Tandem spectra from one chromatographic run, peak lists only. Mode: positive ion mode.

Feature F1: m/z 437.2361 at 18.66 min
• picco 79.900 int. 8
• picco 110.102 int. 7
• picco 119.041 int. 7
• picco 121.104 int. 11
• picco 133.101 int. 9
• picco 135.120 int. 8
• picco 140.073 int. 7
• picco 165.166 int. 7
• picco 184.888 int. 10
• picco 198.105 int. 7
• picco 202.045 int. 9
• picco 225.117 int. 8
• picco 255.062 int. 7
• picco 259.142 int. 10
• picco 327.220 int. 7
• picco 359.291 int. 8
• picco 399.240 int. 7
• picco 437.236 int. 100

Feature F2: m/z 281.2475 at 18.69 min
• picco 52.967 int. 8
• picco 69.885 int. 8
• picco 75.109 int. 7
• picco 95.079 int. 8
• picco 109.103 int. 12
• picco 121.028 int. 14
• picco 134.098 int. 9
• picco 140.068 int. 9
• picco 141.103 int. 12
• picco 148.978 int. 8
• picco 149.024 int. 100
• picco 150.027 int. 21
• picco 179.100 int. 9
• picco 200.136 int. 8
• picco 223.147 int. 8
• picco 227.150 int. 9
• picco 247.153 int. 8
• picco 262.223 int. 9

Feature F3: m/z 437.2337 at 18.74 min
• picco 133.105 int. 11
• picco 135.115 int. 10
• picco 142.079 int. 10
• picco 165.099 int. 10
• picco 172.100 int. 11
• picco 184.887 int. 9
• picco 191.169 int. 10
• picco 197.247 int. 12
• picco 211.152 int. 9
• picco 215.026 int. 9
• picco 251.071 int. 10
• picco 265.124 int. 10
• picco 330.241 int. 9
• picco 374.247 int. 10
• picco 396.408 int. 10
• picco 403.356 int. 10
• picco 435.260 int. 19
• picco 437.236 int. 100

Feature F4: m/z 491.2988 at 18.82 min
• picco 100.087 int. 10
• picco 101.058 int. 12
• picco 172.094 int. 11
• picco 202.958 int. 13
• picco 211.092 int. 12
• picco 306.259 int. 14
• picco 321.237 int. 12
• picco 351.254 int. 20
• picco 355.136 int. 12
• picco 403.409 int. 12
• picco 411.418 int. 12
• picco 445.335 int. 13
• picco 445.417 int. 12
• picco 447.412 int. 11
• picco 488.370 int. 15
• picco 488.410 int. 12
• picco 489.414 int. 11
• picco 491.298 int. 100

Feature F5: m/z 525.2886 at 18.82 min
• picco 119.084 int. 8
• picco 149.131 int. 9
• picco 151.153 int. 9
• picco 172.098 int. 12
• picco 184.887 int. 11
• picco 222.088 int. 8
• picco 240.089 int. 9
• picco 254.103 int. 9
• picco 254.288 int. 11
• picco 261.178 int. 8
• picco 309.200 int. 8
• picco 309.273 int. 8
• picco 352.160 int. 9
• picco 422.842 int. 11
• picco 476.378 int. 8
• picco 523.354 int. 9
• picco 523.601 int. 10
• picco 525.288 int. 100

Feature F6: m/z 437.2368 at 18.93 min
• picco 147.118 int. 7
• picco 151.116 int. 8
• picco 163.073 int. 9
• picco 166.159 int. 7
• picco 184.890 int. 12
• picco 214.191 int. 8
• picco 223.200 int. 8
• picco 226.249 int. 8
• picco 232.168 int. 8
• picco 240.116 int. 11
• picco 243.172 int. 9
• picco 254.104 int. 7
• picco 292.075 int. 7
• picco 295.260 int. 8
• picco 298.085 int. 8
• picco 304.118 int. 7
• picco 306.159 int. 8
• picco 437.239 int. 100

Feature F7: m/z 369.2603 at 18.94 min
• picco 123.083 int. 14
• picco 129.109 int. 14
• picco 136.062 int. 11
• picco 148.115 int. 14
• picco 149.134 int. 12
• picco 184.889 int. 19
• picco 202.138 int. 11
• picco 204.078 int. 11
• picco 223.212 int. 11
• picco 225.180 int. 13
• picco 239.233 int. 15
• picco 266.103 int. 12
• picco 304.280 int. 11
• picco 323.193 int. 12
• picco 326.155 int. 13
• picco 327.229 int. 26
• picco 328.226 int. 11
• picco 369.260 int. 100

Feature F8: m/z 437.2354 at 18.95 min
• picco 93.075 int. 12
• picco 135.115 int. 9
• picco 174.990 int. 10
• picco 179.036 int. 10
• picco 185.085 int. 10
• picco 186.111 int. 18
• picco 263.070 int. 8
• picco 263.209 int. 14
• picco 270.885 int. 9
• picco 300.203 int. 8
• picco 338.186 int. 9
• picco 349.316 int. 9
• picco 362.304 int. 11
• picco 392.319 int. 8
• picco 395.353 int. 9
• picco 435.224 int. 9
• picco 435.305 int. 9
• picco 437.236 int. 100

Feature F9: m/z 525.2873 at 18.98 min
• picco 121.025 int. 9
• picco 135.081 int. 8
• picco 162.905 int. 8
• picco 163.901 int. 7
• picco 180.059 int. 8
• picco 245.101 int. 8
• picco 252.884 int. 8
• picco 265.194 int. 10
• picco 301.175 int. 8
• picco 325.237 int. 8
• picco 375.302 int. 8
• picco 381.335 int. 8
• picco 386.295 int. 9
• picco 460.827 int. 8
• picco 492.433 int. 11
• picco 522.596 int. 12
• picco 523.262 int. 14
• picco 525.286 int. 100

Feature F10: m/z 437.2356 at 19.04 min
• picco 107.084 int. 7
• picco 135.122 int. 8
• picco 137.137 int. 7
• picco 158.078 int. 6
• picco 184.889 int. 18
• picco 233.229 int. 8
• picco 240.141 int. 7
• picco 249.229 int. 7
• picco 268.109 int. 7
• picco 293.732 int. 8
• picco 345.237 int. 8
• picco 353.202 int. 8
• picco 392.350 int. 7
• picco 401.403 int. 6
• picco 434.397 int. 7
• picco 434.443 int. 7
• picco 435.309 int. 6
• picco 437.237 int. 100

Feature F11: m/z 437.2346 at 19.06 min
• picco 149.021 int. 8
• picco 169.134 int. 9
• picco 184.886 int. 16
• picco 186.887 int. 9
• picco 191.898 int. 7
• picco 213.144 int. 11
• picco 218.042 int. 10
• picco 222.224 int. 7
• picco 250.118 int. 7
• picco 252.879 int. 17
• picco 253.872 int. 8
• picco 301.209 int. 8
• picco 305.241 int. 8
• picco 332.286 int. 7
• picco 387.933 int. 8
• picco 418.133 int. 8
• picco 421.272 int. 7
• picco 437.236 int. 100

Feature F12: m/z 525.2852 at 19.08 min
• picco 125.057 int. 6
• picco 145.109 int. 8
• picco 162.907 int. 8
• picco 165.089 int. 8
• picco 172.091 int. 6
• picco 184.892 int. 12
• picco 219.135 int. 6
• picco 242.842 int. 6
• picco 252.875 int. 11
• picco 281.148 int. 7
• picco 355.116 int. 6
• picco 387.216 int. 6
• picco 389.315 int. 6
• picco 435.200 int. 6
• picco 439.840 int. 6
• picco 441.401 int. 6
• picco 523.586 int. 9
• picco 525.285 int. 100

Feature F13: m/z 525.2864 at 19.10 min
• picco 130.093 int. 7
• picco 145.951 int. 8
• picco 148.990 int. 7
• picco 158.964 int. 7
• picco 167.085 int. 7
• picco 174.120 int. 7
• picco 184.887 int. 16
• picco 252.876 int. 14
• picco 259.241 int. 7
• picco 268.338 int. 7
• picco 293.987 int. 7
• picco 325.150 int. 7
• picco 381.325 int. 7
• picco 455.808 int. 7
• picco 489.428 int. 8
• picco 497.132 int. 7
• picco 523.599 int. 7
• picco 525.291 int. 100

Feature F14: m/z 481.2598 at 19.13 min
• picco 107.964 int. 6
• picco 135.120 int. 7
• picco 145.109 int. 6
• picco 158.968 int. 5
• picco 172.096 int. 13
• picco 180.067 int. 6
• picco 184.889 int. 5
• picco 225.069 int. 6
• picco 252.879 int. 5
• picco 263.137 int. 5
• picco 270.093 int. 6
• picco 284.811 int. 5
• picco 303.168 int. 5
• picco 343.230 int. 6
• picco 348.327 int. 6
• picco 373.147 int. 6
• picco 462.196 int. 5
• picco 481.262 int. 100

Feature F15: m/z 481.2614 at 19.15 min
• picco 101.057 int. 5
• picco 159.096 int. 5
• picco 167.079 int. 6
• picco 181.154 int. 5
• picco 254.096 int. 5
• picco 263.250 int. 6
• picco 270.004 int. 5
• picco 302.136 int. 5
• picco 323.295 int. 5
• picco 339.062 int. 5
• picco 377.317 int. 5
• picco 388.163 int. 5
• picco 414.174 int. 5
• picco 422.369 int. 6
• picco 425.271 int. 6
• picco 435.386 int. 5
• picco 474.167 int. 5
• picco 481.259 int. 100

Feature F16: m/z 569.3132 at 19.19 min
• picco 143.998 int. 8
• picco 144.100 int. 10
• picco 158.078 int. 10
• picco 158.963 int. 8
• picco 184.888 int. 49
• picco 193.925 int. 10
• picco 226.947 int. 14
• picco 284.812 int. 9
• picco 344.790 int. 10
• picco 346.790 int. 10
• picco 357.890 int. 8
• picco 363.269 int. 10
• picco 372.165 int. 9
• picco 386.919 int. 11
• picco 447.738 int. 10
• picco 524.258 int. 10
• picco 567.291 int. 14
• picco 569.309 int. 100

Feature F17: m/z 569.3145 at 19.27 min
• picco 101.020 int. 8
• picco 147.997 int. 8
• picco 148.978 int. 8
• picco 158.962 int. 8
• picco 172.100 int. 9
• picco 184.891 int. 13
• picco 229.168 int. 10
• picco 231.092 int. 9
• picco 250.883 int. 9
• picco 269.826 int. 9
• picco 294.854 int. 8
• picco 316.216 int. 11
• picco 345.164 int. 9
• picco 346.787 int. 13
• picco 359.299 int. 8
• picco 561.078 int. 9
• picco 567.292 int. 12
• picco 569.316 int. 100

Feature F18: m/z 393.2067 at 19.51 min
• picco 127.097 int. 14
• picco 133.930 int. 10
• picco 139.029 int. 9
• picco 146.083 int. 10
• picco 149.024 int. 16
• picco 162.905 int. 10
• picco 163.151 int. 11
• picco 177.002 int. 11
• picco 181.050 int. 9
• picco 184.887 int. 17
• picco 193.048 int. 10
• picco 236.198 int. 10
• picco 285.921 int. 10
• picco 306.903 int. 9
• picco 331.167 int. 11
• picco 349.181 int. 11
• picco 359.147 int. 11
• picco 393.211 int. 100

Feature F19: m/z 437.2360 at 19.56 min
• picco 120.003 int. 8
• picco 127.977 int. 9
• picco 131.002 int. 8
• picco 142.086 int. 9
• picco 143.150 int. 10
• picco 148.978 int. 9
• picco 172.994 int. 9
• picco 202.112 int. 9
• picco 203.037 int. 8
• picco 203.102 int. 8
• picco 211.129 int. 10
• picco 224.919 int. 12
• picco 259.090 int. 8
• picco 268.120 int. 9
• picco 287.816 int. 9
• picco 331.196 int. 9
• picco 346.780 int. 9
• picco 437.236 int. 100

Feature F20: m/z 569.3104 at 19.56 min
• picco 146.913 int. 9
• picco 194.942 int. 7
• picco 209.049 int. 10
• picco 256.938 int. 11
• picco 270.116 int. 9
• picco 277.891 int. 9
• picco 285.024 int. 7
• picco 297.199 int. 8
• picco 301.795 int. 8
• picco 302.144 int. 7
• picco 361.305 int. 9
• picco 417.706 int. 8
• picco 448.698 int. 9
• picco 457.847 int. 9
• picco 503.129 int. 7
• picco 522.034 int. 8
• picco 567.416 int. 8
• picco 569.316 int. 100

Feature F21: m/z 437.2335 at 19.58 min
• picco 103.015 int. 8
• picco 119.084 int. 18
• picco 139.001 int. 10
• picco 144.105 int. 9
• picco 155.085 int. 9
• picco 158.963 int. 12
• picco 177.015 int. 9
• picco 184.888 int. 10
• picco 216.901 int. 9
• picco 218.891 int. 10
• picco 226.060 int. 12
• picco 242.088 int. 10
• picco 252.872 int. 9
• picco 300.984 int. 10
• picco 323.796 int. 9
• picco 373.193 int. 10
• picco 378.810 int. 10
• picco 437.233 int. 100

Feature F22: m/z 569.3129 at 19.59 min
• picco 144.079 int. 9
• picco 158.958 int. 10
• picco 167.028 int. 9
• picco 172.096 int. 21
• picco 184.976 int. 8
• picco 195.136 int. 8
• picco 202.867 int. 8
• picco 242.847 int. 9
• picco 254.103 int. 8
• picco 301.937 int. 9
• picco 336.221 int. 9
• picco 342.141 int. 9
• picco 342.781 int. 8
• picco 365.256 int. 11
• picco 383.692 int. 12
• picco 480.798 int. 8
• picco 502.095 int. 8
• picco 569.313 int. 100

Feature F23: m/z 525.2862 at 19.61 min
• picco 163.004 int. 8
• picco 172.099 int. 9
• picco 182.084 int. 9
• picco 184.888 int. 13
• picco 184.989 int. 8
• picco 185.885 int. 14
• picco 202.089 int. 8
• picco 278.843 int. 9
• picco 302.148 int. 8
• picco 302.964 int. 9
• picco 314.997 int. 8
• picco 349.999 int. 9
• picco 355.244 int. 8
• picco 359.177 int. 8
• picco 362.765 int. 8
• picco 367.041 int. 8
• picco 375.020 int. 8
• picco 525.289 int. 100

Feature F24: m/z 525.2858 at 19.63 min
• picco 130.086 int. 8
• picco 158.082 int. 7
• picco 176.125 int. 10
• picco 187.058 int. 8
• picco 233.107 int. 7
• picco 247.931 int. 8
• picco 262.110 int. 7
• picco 264.038 int. 8
• picco 333.904 int. 8
• picco 349.200 int. 8
• picco 356.196 int. 8
• picco 356.792 int. 9
• picco 367.208 int. 7
• picco 399.238 int. 10
• picco 405.122 int. 8
• picco 422.955 int. 9
• picco 454.926 int. 9
• picco 525.285 int. 100

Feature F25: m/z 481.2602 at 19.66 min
• picco 133.103 int. 6
• picco 158.095 int. 9
• picco 172.099 int. 11
• picco 240.085 int. 8
• picco 258.988 int. 7
• picco 269.202 int. 6
• picco 286.096 int. 10
• picco 293.173 int. 8
• picco 318.875 int. 7
• picco 338.141 int. 7
• picco 360.761 int. 7
• picco 370.924 int. 8
• picco 381.092 int. 8
• picco 394.115 int. 7
• picco 396.103 int. 7
• picco 406.829 int. 7
• picco 468.013 int. 8
• picco 481.261 int. 100

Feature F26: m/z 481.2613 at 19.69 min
• picco 100.047 int. 9
• picco 172.093 int. 13
• picco 177.923 int. 6
• picco 186.115 int. 6
• picco 237.192 int. 7
• picco 240.086 int. 11
• picco 252.128 int. 7
• picco 254.102 int. 9
• picco 255.100 int. 5
• picco 274.034 int. 6
• picco 298.050 int. 9
• picco 328.207 int. 8
• picco 342.196 int. 6
• picco 343.768 int. 6
• picco 376.778 int. 6
• picco 412.764 int. 6
• picco 479.249 int. 6
• picco 481.261 int. 100

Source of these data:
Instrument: maXis
Study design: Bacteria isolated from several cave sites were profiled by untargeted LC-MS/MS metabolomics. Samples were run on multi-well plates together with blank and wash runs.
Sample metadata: run type: blank
Title: Cave Bacteria Metabolic Profiling
Repository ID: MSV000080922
